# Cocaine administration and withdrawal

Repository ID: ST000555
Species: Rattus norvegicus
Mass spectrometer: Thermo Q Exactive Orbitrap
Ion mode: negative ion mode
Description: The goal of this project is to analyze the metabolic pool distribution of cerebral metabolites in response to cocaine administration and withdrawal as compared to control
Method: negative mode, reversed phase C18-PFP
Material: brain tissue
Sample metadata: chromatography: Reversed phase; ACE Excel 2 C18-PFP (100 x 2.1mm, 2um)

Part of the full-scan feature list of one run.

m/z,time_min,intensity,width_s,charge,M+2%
637.2,5.51,9.0e3,2,-,-
781.5,5.51,7.6e3,4,-,-
158.1,5.51,7.3e3,4,-,-
988.5,5.51,6.2e3,2,-,-
712.4,5.51,6.1e3,4,-,-
347.3,5.51,3.6e4,6,-,-
849.5,5.51,3.3e4,5,-,-
982.5,5.51,1.7e4,2,-,-
911.2,5.51,1.4e4,4,-,-
227.2,5.51,1.3e4,4,-,-
638.9,5.51,1.2e4,2,-,-
994.5,5.51,1.2e4,4,-,-
870.0,5.51,9.7e3,3,-,-
762.9,5.51,9.0e3,4,-,-
822.8,5.51,7.9e3,6,-,-
679.3,5.51,6.5e3,3,-,-
835.6,5.52,3.2e4,4,-,-
477.3,5.52,2.7e4,3,-,-
533.9,5.52,2.5e4,2,-,-
980.3,5.52,2.1e4,2,1,-
913.2,5.52,1.8e4,5,-,-
852.6,5.52,1.5e4,4,-,-
539.2,5.52,1.4e4,2,-,-
992.9,5.52,1.3e4,2,-,-
425.7,5.52,9.3e3,3,-,-
969.0,5.52,9.1e3,3,-,-
815.1,5.52,8.7e3,4,-,-
231.2,5.52,6.4e3,5,-,-
371.2,5.52,5.9e3,6,-,-
197.2,5.52,5.5e3,3,-,-
715.6,5.53,2.8e4,6,-,-
532.9,5.53,2.5e4,3,-,-
919.1,5.53,1.5e4,4,-,-
143.1,5.53,9.5e3,5,-,-
349.3,5.53,8.3e3,4,-,-
373.4,5.53,8.3e3,11,-,-
842.5,5.53,7.7e3,2,-,-
671.3,5.53,6.4e3,3,-,-
467.4,5.53,6.4e3,5,-,-
382.1,5.54,3.5e4,2,-,-
